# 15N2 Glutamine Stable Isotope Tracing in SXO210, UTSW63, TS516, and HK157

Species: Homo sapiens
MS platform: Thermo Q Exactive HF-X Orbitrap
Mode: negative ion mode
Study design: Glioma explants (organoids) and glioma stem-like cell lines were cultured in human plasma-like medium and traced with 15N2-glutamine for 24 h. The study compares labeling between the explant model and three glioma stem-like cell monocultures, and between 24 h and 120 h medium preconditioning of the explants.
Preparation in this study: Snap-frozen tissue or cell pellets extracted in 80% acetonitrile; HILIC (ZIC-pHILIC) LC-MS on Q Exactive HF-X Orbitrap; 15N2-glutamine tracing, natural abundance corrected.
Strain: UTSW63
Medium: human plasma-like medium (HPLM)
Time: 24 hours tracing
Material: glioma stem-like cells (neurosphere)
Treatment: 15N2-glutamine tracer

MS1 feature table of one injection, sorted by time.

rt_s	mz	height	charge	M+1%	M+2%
492	513.067	9.5e4	-	-	-
492	139.015	4.2e4	-	-	-
492	110.007	3.3e4	-	-	-
493	241.960	1.7e5	-	-	-
493	224.841	1.7e5	-	-	-
493	206.001	1.6e5	-	-	-
493	85.029	1.0e5	-	-	-
493	246.997	7.7e4	-	-	-
493	168.031	6.5e4	-	-	-
493	175.061	5.1e4	-	-	-
493	185.154	4.7e4	-	-	-
493	113.061	3.5e4	-	-	-
493	551.023	3.4e4	-	-	-
495	204.004	4.1e5	-	-	-
495	332.052	3.3e5	1	16	-
495	360.042	2.3e5	-	-	-
495	250.019	2.2e5	-	-	-
495	225.986	1.9e5	-	-	-
495	391.989	1.8e5	-	-	-
495	327.997	1.6e5	-	-	-
495	152.002	9.1e4	-	-	-
495	370.007	8.5e4	-	-	-
495	116.025	6.9e4	-	-	-
495	227.983	5.9e4	-	-	-
495	212.075	5.5e4	-	-	-
496	231.023	5.4e5	-	-	-
496	359.045	5.4e5	1	12	-
496	184.001	4.6e5	-	-	-
496	338.060	4.0e5	-	-	-
496	354.034	3.4e5	-	-	-
496	376.015	3.1e5	1	28	-
496	390.992	3.0e5	-	-	-
496	266.004	2.9e5	-	-	-
496	369.010	1.8e5	-	-	-
496	184.998	1.6e5	-	-	-
496	224.839	1.6e5	-	-	-
496	205.001	1.1e5	-	-	-
496	219.978	1.0e5	-	-	-
496	191.019	1.0e5	-	-	-
496	244.022	9.1e4	-	-	-
496	544.053	8.3e4	-	-	-
496	488.162	6.5e4	-	-	-
496	226.983	6.0e4	-	-	-
496	99.020	5.3e4	-	-	-
496	137.035	3.7e4	-	-	-
497	146.041	4.9e5	-	-	-
497	181.015	2.4e5	-	-	-
497	228.049	1.9e5	-	-	-
497	232.020	1.4e5	-	-	-
497	147.038	1.3e5	-	-	-
497	285.034	1.3e5	-	-	-
497	100.040	1.2e5	-	-	-
497	267.002	8.1e4	-	-	-
497	281.979	7.8e4	-	-	-
497	149.994	7.4e4	-	-	-
497	305.997	6.6e4	-	-	-
497	219.062	6.5e4	-	-	-
497	243.957	5.4e4	-	-	-
497	223.028	4.3e4	-	-	-
497	214.002	4.1e4	-	-	-
497	401.130	4.0e4	-	-	-
498	250.030	3.1e5	-	-	-
498	334.125	1.3e5	-	-	-
498	242.985	9.9e4	-	-	-
498	142.004	8.4e4	-	-	-
498	157.062	6.2e4	-	-	-
498	290.023	4.5e4	-	-	-
498	267.027	4.2e4	-	-	-
498	202.026	3.4e4	-	-	-
499	301.065	1.2e5	-	-	-
499	251.028	8.9e4	-	-	-
499	404.104	6.4e4	-	-	-
499	302.062	5.1e4	-	-	-
499	289.966	4.6e4	-	-	-
499	348.038	4.2e4	-	-	-
499	220.037	3.8e4	-	-	-
500	160.061	8.1e4	-	-	-
500	146.966	7.7e4	-	-	-
500	260.917	5.4e4	-	-	-
500	316.879	3.6e4	-	-	-
500	252.016	3.3e4	-	-	-
502	267.072	2.2e5	-	-	-
502	488.096	6.6e4	-	-	-
502	312.908	5.5e4	-	-	-
502	121.944	4.2e4	-	-	-
502	131.071	3.7e4	-	-	-
502	430.020	3.7e4	-	-	-
503	154.012	4.1e5	-	-	-
503	115.003	3.1e5	-	-	-
503	89.037	2.2e5	-	-	-
503	287.049	1.7e5	-	-	-
503	217.007	1.5e5	-	-	-
503	430.054	1.5e5	-	-	-
503	429.023	1.4e5	-	-	-
503	189.989	1.0e5	-	-	-
503	487.100	8.4e4	-	-	-
503	86.025	6.0e4	-	-	-
503	80.012	4.7e4	-	-	-
503	218.005	4.4e4	-	-	-
503	291.981	4.0e4	-	-	-
503	379.909	3.3e4	-	-	-
503	118.951	3.3e4	-	-	-
504	134.046	2.8e5	-	-	-
504	428.026	1.9e5	-	-	-
504	429.058	1.8e5	-	-	-
504	114.019	1.6e5	-	-	-
504	236.015	1.5e5	-	-	-
504	251.989	1.4e5	-	-	-
504	155.009	1.1e5	-	-	-
504	169.986	1.0e5	-	-	-
504	288.046	8.2e4	-	-	-
504	380.905	6.6e4	-	-	-
504	251.070	5.1e4	-	-	-
504	174.007	4.9e4	-	-	-
504	197.958	4.9e4	-	-	-
504	252.986	4.8e4	-	-	-
504	144.030	4.5e4	-	-	-
504	350.040	4.3e4	-	-	-
504	302.928	4.2e4	-	-	-
504	244.905	3.4e4	-	-	-
504	154.950	3.0e4	-	-	-
505	205.026	1.9e5	-	-	-
505	170.012	1.4e5	-	-	-
505	182.020	5.5e4	-	-	-
505	286.973	4.5e4	-	-	-
506	170.019	6.1e5	-	-	-
506	258.921	3.4e5	-	-	-
506	391.004	3.9e4	-	-	-
506	159.015	3.2e4	-	-	-
506	378.880	3.2e4	-	-	-
507	351.012	5.7e5	1	13	-
507	366.986	2.5e5	1	14	-
507	262.955	1.4e5	-	-	-
507	169.056	1.1e5	-	-	-
507	406.902	1.0e5	-	-	-
507	164.513	8.1e4	-	-	-
507	137.018	7.1e4	-	-	-
507	379.082	6.8e4	-	-	-
507	212.078	5.2e4	-	-	-
507	333.023	4.8e4	-	-	-
507	318.921	4.6e4	-	-	-
507	378.089	3.6e4	-	-	-
507	175.061	3.5e4	-	-	-
507	440.872	3.2e4	-	-	-
509	232.979	2.3e5	-	-	-
509	346.993	1.3e5	-	-	-
509	433.015	9.8e4	-	-	-
509	448.989	8.8e4	-	-	-
509	160.949	7.5e4	-	-	-
509	276.098	7.5e4	-	-	-
509	280.957	7.1e4	-	-	-
509	259.920	6.8e4	-	-	-
509	155.947	6.4e4	-	-	-
509	218.067	6.2e4	-	-	-
509	302.890	5.7e4	-	-	-
509	356.898	5.0e4	-	-	-
509	344.958	4.2e4	-	-	-
509	141.013	3.9e4	-	-	-
509	162.960	3.8e4	-	-	-
509	368.919	3.7e4	-	-	-
509	156.944	3.7e4	-	-	-
510	173.957	3.0e5	1	11	-
510	128.010	2.4e5	-	-	-
510	116.972	2.4e5	-	-	-
510	215.067	1.5e5	-	-	-
510	336.898	1.4e5	1	36	-
510	246.981	1.4e5	-	-	-
510	313.052	1.3e5	-	-	-
510	196.983	6.3e4	-	-	-
510	362.906	5.2e4	-	-	-
510	278.929	5.0e4	-	-	-
510	335.902	4.7e4	-	-	-
510	456.857	4.5e4	-	-	-
510	339.927	4.4e4	-	-	-
510	184.938	4.2e4	-	-	-
510	126.002	4.1e4	-	-	-
510	310.902	3.3e4	-	-	-
510	237.049	3.1e4	-	-	-
510	272.883	3.1e4	-	-	-
510	315.050	3.1e4	-	-	-
511	232.924	4.0e5	-	-	-
511	92.928	1.5e5	-	-	-
511	204.913	9.9e4	-	-	-
511	236.918	7.5e4	-	-	-
511	286.916	7.2e4	-	-	-
511	344.005	6.1e4	-	-	-
511	137.981	5.9e4	-	-	-
511	238.910	5.0e4	-	-	-
511	233.978	3.1e4	-	-	-
512	179.014	1.6e5	-	-	-
512	288.909	6.3e4	-	-	-
512	119.011	5.8e4	-	-	-
512	171.066	5.4e4	-	-	-
512	187.097	4.2e4	-	-	-
513	174.954	1.6e5	-	-	-
513	182.020	6.7e4	-	-	-
513	292.891	5.5e4	-	-	-
513	313.931	5.1e4	-	-	-
513	315.960	4.5e4	-	-	-
513	135.030	4.2e4	-	-	-
